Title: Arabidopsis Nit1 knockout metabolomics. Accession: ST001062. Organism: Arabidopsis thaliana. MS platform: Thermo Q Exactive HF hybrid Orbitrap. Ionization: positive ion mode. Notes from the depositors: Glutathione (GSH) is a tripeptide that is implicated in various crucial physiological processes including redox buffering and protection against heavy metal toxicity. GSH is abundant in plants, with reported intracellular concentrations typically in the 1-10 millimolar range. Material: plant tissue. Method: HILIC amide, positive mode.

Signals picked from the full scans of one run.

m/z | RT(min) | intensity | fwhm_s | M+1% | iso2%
276.108 | 8.37 | 1.0e6 | 4 | - | -
466.119 | 8.37 | 9.9e5 | 3 | - | -
435.188 | 8.37 | 8.7e5 | 4 | - | -
230.079 | 8.38 | 3.7e6 | 3 | 9 | -
388.182 | 8.38 | 1.7e6 | 9 | - | -
220.082 | 8.38 | 1.4e6 | 3 | - | -
275.135 | 8.38 | 1.4e6 | 2 | - | -
357.122 | 8.38 | 9.9e5 | 2 | - | -
128.071 | 8.38 | 2.6e6 | 3 | - | -
117.055 | 8.38 | 2.1e6 | 3 | - | -
210.080 | 8.38 | 1.6e6 | 6 | - | -
178.108 | 8.38 | 1.6e6 | 2 | - | -
258.181 | 8.38 | 1.4e6 | 2 | - | -
175.072 | 8.38 | 1.2e6 | 3 | - | -
231.171 | 8.38 | 1.2e6 | 3 | - | -
228.054 | 8.38 | 1.1e6 | 3 | - | -
231.182 | 8.38 | 9.4e5 | 3 | - | -
153.076 | 8.39 | 5.7e6 | 4 | - | -
315.129 | 8.39 | 3.1e6 | 3 | 8 | -
337.111 | 8.39 | 2.6e6 | 4 | - | -
390.086 | 8.39 | 2.2e6 | 2 | 17 | -
390.161 | 8.39 | 1.8e6 | 3 | 16 | -
353.085 | 8.39 | 1.3e6 | 4 | - | -
462.107 | 8.39 | 8.5e5 | 2 | - | -
128.071 | 8.40 | 3.2e6 | 2 | 4 | -
184.108 | 8.40 | 2.0e6 | 3 | 5 | -
730.168 | 8.40 | 1.5e6 | 3 | 32 | -
370.098 | 8.40 | 9.8e5 | 3 | - | -
150.076 | 8.40 | 9.5e5 | 3 | - | -
173.092 | 8.41 | 4.4e6 | 4 | 11 | -
85.029 | 8.41 | 4.4e6 | 3 | - | -
192.100 | 8.41 | 2.0e6 | 3 | - | -
62.060 | 8.41 | 9.8e5 | 2 | - | -
100.076 | 8.42 | 7.4e6 | 9 | 7 | -
266.124 | 8.43 | 6.0e6 | 6 | 12 | -
76.039 | 8.43 | 4.4e6 | 4 | - | -
88.076 | 8.43 | 4.1e6 | 26 | - | -
192.087 | 8.43 | 5.9e6 | 2 | - | -
187.108 | 8.43 | 4.4e6 | 2 | 11 | -
118.086 | 8.43 | 2.4e6 | 5 | - | -
74.097 | 8.43 | 2.2e6 | 3 | - | -
286.151 | 8.43 | 1.2e6 | 2 | - | -
309.110 | 8.43 | 8.8e5 | 2 | - | -
84.044 | 8.44 | 5.7e6 | 1 | - | -
141.001 | 8.44 | 2.2e6 | 10 | - | -
278.117 | 8.44 | 1.4e6 | 2 | - | -
214.102 | 8.44 | 9.7e5 | 5 | - | -
198.124 | 8.45 | 7.7e6 | 3 | - | -
146.142 | 8.45 | 7.1e6 | 3 | 6 | -
180.069 | 8.45 | 4.7e6 | 3 | - | -
114.103 | 8.45 | 3.3e6 | 3 | - | -
72.081 | 8.45 | 2.2e6 | 3 | - | -
74.071 | 8.45 | 1.5e6 | 2 | - | -
104.107 | 8.45 | 6.3e6 | 1 | - | -
489.193 | 8.45 | 1.2e6 | 2 | - | -
402.248 | 8.46 | 7.0e6 | 2 | - | -
280.093 | 8.46 | 4.0e6 | 5 | - | -
296.066 | 8.46 | 3.4e6 | 4 | - | -
98.984 | 8.46 | 1.5e6 | 2 | - | -
130.043 | 8.47 | 3.7e6 | 5 | - | -
185.032 | 8.47 | 1.4e6 | 5 | - | -
64.778 | 8.47 | 1.3e6 | 5 | - | -
125.000 | 8.47 | 5.0e6 | 4 | - | -
259.254 | 8.47 | 2.4e6 | 4 | - | -
171.076 | 8.48 | 7.0e6 | 2 | - | -
184.073 | 8.48 | 4.2e6 | 5 | - | -
169.058 | 8.48 | 3.1e6 | 5 | - | -
253.119 | 8.48 | 2.9e6 | 5 | - | -
146.587 | 8.48 | 2.1e6 | 4 | - | -
64.777 | 8.48 | 2.0e6 | 4 | - | -
393.127 | 8.49 | 6.5e6 | 2 | - | -
263.252 | 8.49 | 2.7e6 | 5 | - | -
149.280 | 8.49 | 2.5e6 | 4 | - | -
144.922 | 8.49 | 2.4e6 | 5 | - | -
259.259 | 8.49 | 2.4e6 | 3 | - | -
256.970 | 8.49 | 2.2e6 | 3 | - | -
147.570 | 8.49 | 2.0e6 | 3 | - | -
593.417 | 8.49 | 1.4e6 | 3 | - | -
135.081 | 8.49 | 5.2e6 | 5 | - | -
102.055 | 8.49 | 5.0e6 | 4 | - | -
293.146 | 8.49 | 4.7e6 | 4 | - | -
144.921 | 8.49 | 2.6e6 | 2 | - | -
131.881 | 8.49 | 1.5e6 | 3 | - | -
128.257 | 8.49 | 1.4e6 | 3 | - | -
129.066 | 8.50 | 2.4e6 | 11 | - | -
151.102 | 8.50 | 1.5e6 | 2 | - | -
258.038 | 8.51 | 2.9e6 | 7 | - | -
147.568 | 8.51 | 1.7e6 | 6 | - | -
356.119 | 8.52 | 3.8e6 | 3 | - | -
485.162 | 8.52 | 2.2e6 | 3 | - | -
304.211 | 8.52 | 1.2e6 | 5 | - | -
258.076 | 8.52 | 1.2e6 | 3 | - | -
177.040 | 8.52 | 2.2e6 | 3 | - | -
141.001 | 8.53 | 1.5e6 | 4 | - | -
339.093 | 8.53 | 9.5e5 | 2 | - | -
344.091 | 8.54 | 6.1e6 | 4 | - | -
278.117 | 8.54 | 2.9e6 | 3 | - | -
117.030 | 8.54 | 1.8e6 | 2 | - | -
258.218 | 8.54 | 1.7e6 | 2 | - | -
134.056 | 8.55 | 7.6e6 | 3 | - | -
61.040 | 8.55 | 6.5e6 | 3 | - | -
212.176 | 8.55 | 3.5e6 | 2 | - | -
256.130 | 8.55 | 2.6e6 | 8 | - | -
230.186 | 8.55 | 2.5e6 | 2 | - | -
199.044 | 8.55 | 2.5e6 | 6 | - | -
448.167 | 8.55 | 1.3e6 | 3 | - | -
83.061 | 8.55 | 1.3e6 | 2 | - | -
444.135 | 8.55 | 1.1e6 | 3 | - | -
266.124 | 8.56 | 2.1e6 | 5 | - | -
74.097 | 8.56 | 2.1e6 | 19 | - | -
323.131 | 8.56 | 1.8e6 | 3 | - | -
280.139 | 8.56 | 1.4e6 | 5 | - | -
328.125 | 8.56 | 8.7e5 | 1 | - | -
244.130 | 8.57 | 6.7e6 | 3 | 9 | -
346.125 | 8.57 | 1.6e6 | 3 | - | -
215.018 | 8.57 | 1.9e6 | 7 | - | -
142.098 | 8.57 | 1.3e6 | 4 | - | -
263.254 | 8.57 | 1.1e6 | 4 | - | -
253.116 | 8.57 | 1.1e6 | 3 | - | -
149.281 | 8.57 | 1.0e6 | 2 | - | -
172.072 | 8.57 | 8.9e5 | 3 | - | -
100.076 | 8.58 | 6.9e6 | 2 | 4 | -
457.112 | 8.58 | 2.5e6 | 4 | - | -
230.114 | 8.58 | 9.3e5 | 5 | - | -
286.213 | 8.59 | 2.1e6 | 3 | - | -
375.099 | 8.59 | 8.5e5 | 3 | - | -
305.135 | 8.59 | 5.6e6 | 5 | 10 | -
232.120 | 8.59 | 1.2e6 | 6 | - | -
294.166 | 8.59 | 8.7e5 | 4 | - | -
265.103 | 8.60 | 2.1e6 | 6 | - | -
231.145 | 8.60 | 2.1e6 | 3 | - | -
242.187 | 8.60 | 1.7e6 | 3 | - | -
100.076 | 8.61 | 6.6e6 | 6 | - | -
276.186 | 8.61 | 3.4e6 | 3 | - | -
185.033 | 8.61 | 1.0e6 | 5 | - | -
134.058 | 8.62 | 5.2e6 | 4 | - | -
74.024 | 8.62 | 4.7e6 | 3 | - | -
138.596 | 8.62 | 2.4e6 | 3 | - | -
98.024 | 8.62 | 1.8e6 | 3 | - | -
141.001 | 8.62 | 1.6e6 | 6 | - | -
309.116 | 8.62 | 1.5e6 | 3 | - | -
233.113 | 8.62 | 1.5e6 | 4 | - | -
155.043 | 8.63 | 5.3e6 | 4 | - | -
70.029 | 8.63 | 2.9e6 | 4 | - | -
171.017 | 8.63 | 2.2e6 | 3 | - | -
260.070 | 8.63 | 1.2e6 | 3 | - | -
322.107 | 8.63 | 1.0e6 | 3 | - | -
157.061 | 8.63 | 9.1e5 | 5 | - | -
131.205 | 8.63 | 8.5e5 | 3 | - | -
265.115 | 8.63 | 3.7e6 | 3 | - | -
475.177 | 8.63 | 1.9e6 | 4 | - | -
499.135 | 8.65 | 6.5e6 | 2 | 21 | 12
198.089 | 8.65 | 6.1e6 | 16 | - | -
150.076 | 8.65 | 3.9e6 | 5 | - | -
365.106 | 8.65 | 2.3e6 | 7 | - | -
381.080 | 8.65 | 1.3e6 | 6 | - | -
360.140 | 8.65 | 9.0e5 | 4 | - | -
627.299 | 8.65 | 8.6e5 | 2 | - | -
385.129 | 8.66 | 7.0e6 | 4 | 19 | -
163.071 | 8.66 | 1.5e6 | 3 | - | -
105.074 | 8.66 | 1.1e6 | 3 | - | -
130.055 | 8.66 | 3.3e6 | 4 | - | -
130.056 | 8.66 | 2.6e6 | 6 | - | -
147.568 | 8.66 | 2.5e6 | 2 | - | -
145.885 | 8.66 | 2.1e6 | 1 | - | -
150.285 | 8.66 | 2.1e6 | 3 | - | -
148.556 | 8.66 | 2.0e6 | 2 | - | -
150.073 | 8.66 | 1.3e6 | 3 | - | -
153.092 | 8.66 | 1.3e6 | 3 | - | -
130.058 | 8.66 | 1.2e6 | 4 | - | -
130.076 | 8.66 | 9.3e5 | 4 | - | -
133.068 | 8.67 | 5.1e6 | 3 | - | -
171.076 | 8.67 | 3.6e6 | 4 | - | -
279.101 | 8.67 | 3.3e6 | 3 | - | -
85.029 | 8.67 | 3.0e6 | 3 | - | -
131.047 | 8.67 | 2.0e6 | 4 | - | -
87.063 | 8.67 | 1.7e6 | 3 | - | -
490.177 | 8.67 | 1.0e6 | 4 | - | -
124.039 | 8.68 | 7.6e6 | 4 | - | -
131.034 | 8.68 | 4.9e6 | 3 | - | -
130.045 | 8.68 | 4.4e6 | 4 | - | -
145.883 | 8.68 | 2.6e6 | 3 | - | -
150.287 | 8.68 | 2.3e6 | 3 | - | -
323.194 | 8.68 | 1.5e6 | 2 | - | -
170.043 | 8.68 | 1.4e6 | 2 | - | -
220.082 | 8.68 | 6.5e6 | 2 | - | -
148.051 | 8.68 | 5.9e6 | 4 | - | -
218.114 | 8.68 | 3.4e6 | 4 | - | -
425.204 | 8.68 | 1.2e6 | 5 | - | -
293.117 | 8.68 | 1.1e6 | 2 | - | -
131.129 | 8.69 | 6.6e6 | 2 | - | -
120.066 | 8.69 | 1.5e6 | 13 | - | -
594.399 | 8.69 | 9.1e5 | 3 | - | -
162.076 | 8.70 | 4.9e6 | 11 | - | -
228.171 | 8.70 | 4.0e6 | 4 | - | -
180.087 | 8.70 | 2.5e6 | 12 | - | -
368.734 | 8.70 | 1.5e6 | 3 | - | -
217.130 | 8.70 | 1.2e6 | 4 | - | -
172.145 | 8.70 | 3.4e6 | 3 | - | -
201.160 | 8.71 | 2.1e6 | 3 | - | -
214.166 | 8.72 | 6.8e6 | 4 | 11 | -
280.085 | 8.72 | 4.3e6 | 3 | - | -
130.098 | 8.72 | 1.2e6 | 4 | - | -
293.135 | 8.72 | 1.1e6 | 9 | - | -
373.181 | 8.72 | 1.1e6 | 2 | - | -
321.177 | 8.72 | 7.1e6 | 5 | 11 | -
198.085 | 8.72 | 6.3e6 | 3 | 8 | -
214.059 | 8.72 | 5.7e6 | 3 | - | -
177.100 | 8.72 | 5.1e6 | 4 | - | -
115.087 | 8.72 | 3.2e6 | 4 | - | -
70.065 | 8.72 | 3.1e6 | 5 | - | -
133.097 | 8.72 | 2.5e6 | 3 | - | -
114.055 | 8.72 | 2.3e6 | 4 | - | -
158.093 | 8.72 | 1.4e6 | 2 | - | -
185.165 | 8.72 | 1.4e6 | 3 | - | -
218.066 | 8.72 | 1.0e6 | 3 | - | -
232.202 | 8.73 | 4.0e6 | 2 | 6 | -
250.092 | 8.73 | 1.9e6 | 5 | - | -
160.074 | 8.73 | 1.4e6 | 3 | - | -
441.155 | 8.73 | 1.3e6 | 3 | - | -
142.098 | 8.73 | 1.1e6 | 6 | - | -
288.203 | 8.73 | 1.0e6 | 2 | - | -
291.130 | 8.74 | 5.1e6 | 3 | 14 | -
456.163 | 8.74 | 2.1e6 | 3 | 14 | -
261.156 | 8.74 | 1.2e6 | 3 | - | -
224.113 | 8.74 | 9.3e5 | 5 | - | -
98.060 | 8.74 | 8.6e5 | 5 | - | -
198.097 | 8.74 | 2.7e6 | 5 | - | -
230.114 | 8.75 | 2.4e6 | 3 | - | -
164.092 | 8.76 | 7.9e6 | 4 | 7 | -
171.149 | 8.76 | 4.9e6 | 3 | 11 | -
301.170 | 8.76 | 3.6e6 | 4 | - | -
202.167 | 8.76 | 2.8e6 | 2 | - | -
238.045 | 8.76 | 1.6e6 | 3 | - | -
381.080 | 8.76 | 9.6e5 | 3 | - | -
277.140 | 8.77 | 2.7e6 | 3 | - | -
315.101 | 8.77 | 2.4e6 | 5 | 15 | -
244.202 | 8.77 | 2.2e6 | 2 | 7 | -
189.173 | 8.77 | 2.0e6 | 3 | - | -
264.108 | 8.77 | 2.0e6 | 5 | 10 | -
431.119 | 8.77 | 1.4e6 | 2 | - | -
322.107 | 8.77 | 1.2e6 | 2 | - | -
296.134 | 8.77 | 1.0e6 | 6 | - | -
238.092 | 8.77 | 9.6e5 | 5 | - | -
254.019 | 8.77 | 9.4e5 | 3 | - | -
210.098 | 8.77 | 8.5e5 | 3 | - | -
277.187 | 8.79 | 5.9e6 | 3 | 10 | -
234.098 | 8.79 | 4.3e6 | 3 | 9 | -
118.086 | 8.79 | 2.7e6 | 17 | - | -
428.098 | 8.79 | 2.6e6 | 2 | - | -
124.087 | 8.79 | 1.6e6 | 3 | - | -
333.177 | 8.79 | 1.2e6 | 2 | - | -
187.144 | 8.79 | 8.8e5 | 2 | - | -
321.130 | 8.79 | 4.1e6 | 2 | - | -
246.061 | 8.79 | 3.0e6 | 7 | - | -
507.102 | 8.79 | 2.9e6 | 2 | - | -
172.072 | 8.79 | 1.9e6 | 1 | - | -
262.092 | 8.79 | 1.7e6 | 2 | - | -
523.076 | 8.79 | 1.6e6 | 2 | - | -
204.148 | 8.79 | 1.3e6 | 2 | - | -
72.081 | 8.80 | 5.0e6 | 2 | - | -
286.114 | 8.81 | 1.1e6 | 2 | - | -
615.242 | 8.82 | 4.4e6 | 3 | 28 | -
129.313 | 8.83 | 4.3e6 | 6 | 14 | -
132.983 | 8.83 | 4.1e6 | 6 | - | -
130.717 | 8.83 | 3.8e6 | 4 | - | -
97.076 | 8.83 | 6.5e6 | 4 | - | -
360.150 | 8.83 | 3.4e6 | 13 | - | -
132.399 | 8.83 | 1.3e6 | 5 | - | -
153.111 | 8.83 | 1.2e6 | 3 | - | -
129.877 | 8.83 | 1.1e6 | 6 | - | -
524.522 | 8.84 | 5.7e6 | 4 | - | -
132.981 | 8.84 | 4.0e6 | 3 | - | -
131.543 | 8.84 | 3.5e6 | 5 | - | -
297.228 | 8.84 | 3.5e6 | 6 | - | -
115.100 | 8.84 | 2.7e6 | 5 | - | -
577.469 | 8.84 | 1.6e6 | 4 | - | -
73.064 | 8.84 | 1.4e6 | 5 | - | -
132.401 | 8.84 | 9.3e5 | 3 | - | -
66.068 | 8.85 | 4.9e6 | 3 | - | -
131.544 | 8.85 | 3.7e6 | 4 | - | -
433.265 | 8.85 | 1.9e6 | 4 | - | -
248.208 | 8.85 | 1.9e6 | 6 | - | -
333.272 | 8.86 | 3.6e6 | 3 | - | -
261.251 | 8.86 | 3.2e6 | 6 | - | -
114.107 | 8.86 | 1.8e6 | 4 | - | -
299.225 | 8.86 | 1.2e6 | 5 | - | -
173.021 | 8.87 | 2.6e6 | 5 | - | -
290.135 | 8.87 | 9.6e5 | 2 | - | -
98.984 | 8.87 | 1.1e6 | 5 | - | -
204.154 | 8.88 | 4.1e6 | 7 | - | -
348.071 | 8.89 | 5.1e6 | 6 | - | -
162.076 | 8.89 | 1.7e6 | 9 | - | -
180.087 | 8.89 | 1.4e6 | 7 | - | -
147.067 | 8.89 | 1.4e6 | 13 | - | -
131.111 | 8.89 | 1.2e6 | 2 | - | -
102.128 | 8.90 | 1.2e6 | 13 | - | -
151.626 | 8.92 | 2.1e6 | 4 | - | -
171.149 | 8.92 | 1.1e6 | 6 | - | -
129.315 | 8.92 | 1.1e6 | 4 | - | -
187.144 | 8.93 | 1.0e6 | 4 | - | -
161.140 | 8.94 | 7.6e6 | 3 | 6 | -
131.125 | 8.94 | 6.2e6 | 7 | - | -
277.187 | 8.94 | 1.4e6 | 4 | - | -
244.202 | 8.94 | 1.3e6 | 3 | - | -
170.093 | 8.95 | 5.0e6 | 7 | 8 | -
337.125 | 8.95 | 3.9e6 | 3 | 13 | -
289.151 | 8.95 | 1.9e6 | 4 | - | -
615.175 | 8.95 | 1.5e6 | 2 | 22 | -
77.021 | 8.95 | 1.0e6 | 3 | - | -
164.020 | 8.95 | 8.9e5 | 4 | - | -
286.114 | 8.95 | 2.5e6 | 3 | - | -
118.065 | 8.95 | 2.1e6 | 68 | - | -
74.097 | 8.95 | 2.0e6 | 14 | - | -
330.073 | 8.95 | 1.5e6 | 4 | - | -
100.076 | 8.97 | 7.9e6 | 3 | - | -
168.990 | 8.97 | 1.5e6 | 4 | - | -
174.160 | 8.98 | 7.3e6 | 3 | 9 | -
251.070 | 8.98 | 3.8e6 | 3 | 8 | -
61.040 | 8.98 | 9.1e5 | 12 | - | -
219.171 | 8.98 | 5.6e6 | 5 | - | -
130.050 | 8.98 | 5.6e6 | 3 | - | -
325.044 | 8.98 | 2.7e6 | 3 | 7 | -
231.098 | 8.98 | 2.1e6 | 4 | - | -
256.130 | 8.98 | 1.1e6 | 7 | - | -
746.236 | 8.99 | 1.3e6 | 3 | 39 | -
193.132 | 9.00 | 6.8e6 | 5 | 19 | -
258.145 | 9.01 | 6.1e6 | 4 | 11 | -
273.108 | 9.01 | 1.7e6 | 6 | - | -
266.075 | 9.01 | 1.3e6 | 3 | - | -
199.132 | 9.01 | 9.0e5 | 4 | - | -
205.082 | 9.02 | 4.2e6 | 7 | 8 | -
170.058 | 9.02 | 2.9e6 | 6 | - | -
61.022 | 9.02 | 1.1e6 | 3 | - | -
245.090 | 9.02 | 9.4e5 | 3 | - | -
188.151 | 9.03 | 5.2e6 | 3 | - | -
206.152 | 9.03 | 5.1e6 | 4 | 26 | -
187.071 | 9.03 | 4.4e6 | 2 | - | -
166.086 | 9.03 | 1.2e6 | 3 | - | -
156.042 | 9.03 | 9.8e5 | 6 | - | -
247.177 | 9.04 | 1.4e6 | 2 | - | -
233.161 | 9.05 | 7.7e6 | 3 | 12 | -
353.124 | 9.05 | 4.3e6 | 2 | 10 | -
492.196 | 9.05 | 2.9e6 | 2 | 22 | -
339.108 | 9.05 | 2.4e6 | 3 | - | -
206.055 | 9.05 | 2.0e6 | 4 | - | -
222.029 | 9.05 | 1.8e6 | 3 | - | -
550.206 | 9.05 | 1.1e6 | 1 | - | -
187.165 | 9.05 | 1.0e6 | 1 | - | -
91.783 | 9.05 | 1.4e6 | 4 | - | -
91.785 | 9.05 | 8.6e5 | 4 | - | -
214.078 | 9.06 | 9.8e5 | 1 | - | -
321.130 | 9.07 | 6.0e6 | 2 | 13 | -
185.071 | 9.07 | 4.9e6 | 5 | - | -
304.151 | 9.07 | 4.2e6 | 2 | 12 | -
181.061 | 9.07 | 2.1e6 | 5 | - | -
187.162 | 9.07 | 1.9e6 | 3 | - | -
273.064 | 9.07 | 9.0e5 | 4 | - | -
125.000 | 9.08 | 4.2e6 | 5 | - | -
91.058 | 9.08 | 3.2e6 | 3 | - | -
289.224 | 9.08 | 2.4e6 | 2 | - | -
183.387 | 9.08 | 2.3e6 | 4 | - | -
184.764 | 9.08 | 2.2e6 | 5 | - | -
136.057 | 9.08 | 2.1e6 | 3 | - | -
119.053 | 9.08 | 1.9e6 | 2 | - | -
135.042 | 9.08 | 1.7e6 | 2 | - | -
262.051 | 9.08 | 1.4e6 | 2 | - | -
104.107 | 9.08 | 1.2e6 | 5 | - | -
244.202 | 9.08 | 1.1e6 | 2 | - | -
296.161 | 9.08 | 2.9e6 | 3 | - | -
184.761 | 9.08 | 2.0e6 | 3 | - | -
60.056 | 9.09 | 2.0e6 | 2 | - | -
70.029 | 9.09 | 1.1e6 | 3 | - | -
132.983 | 9.09 | 8.5e5 | 2 | - | -
72.081 | 9.10 | 6.9e6 | 2 | - | -
185.128 | 9.10 | 5.7e6 | 4 | 29 | -
97.076 | 9.10 | 1.1e6 | 2 | - | -
78.547 | 9.10 | 9.5e5 | 2 | - | -
369.250 | 9.10 | 7.1e6 | 3 | 20 | -
174.160 | 9.10 | 2.7e6 | 2 | - | -
258.145 | 9.10 | 2.7e6 | 1 | - | -
86.097 | 9.10 | 2.0e6 | 5 | - | -
184.084 | 9.11 | 7.7e6 | 3 | - | -
184.118 | 9.11 | 2.9e6 | 4 | - | -
315.059 | 9.11 | 2.1e6 | 4 | - | -
238.038 | 9.11 | 7.5e6 | 5 | - | -
184.087 | 9.11 | 2.7e6 | 7 | - | -
343.234 | 9.11 | 2.5e6 | 2 | - | -
184.090 | 9.11 | 2.3e6 | 4 | - | -
181.059 | 9.11 | 1.6e6 | 3 | - | -
187.164 | 9.11 | 1.4e6 | 3 | - | -
163.071 | 9.11 | 1.3e6 | 3 | - | -
256.130 | 9.11 | 1.2e6 | 17 | - | -
129.066 | 9.12 | 8.7e5 | 13 | - | -
300.120 | 9.13 | 5.2e6 | 3 | - | -
273.108 | 9.13 | 4.5e6 | 4 | 15 | -
77.281 | 9.13 | 3.3e6 | 4 | - | -
172.121 | 9.13 | 2.8e6 | 3 | - | -
77.282 | 9.13 | 2.0e6 | 4 | - | -
261.055 | 9.13 | 1.6e6 | 3 | - | -
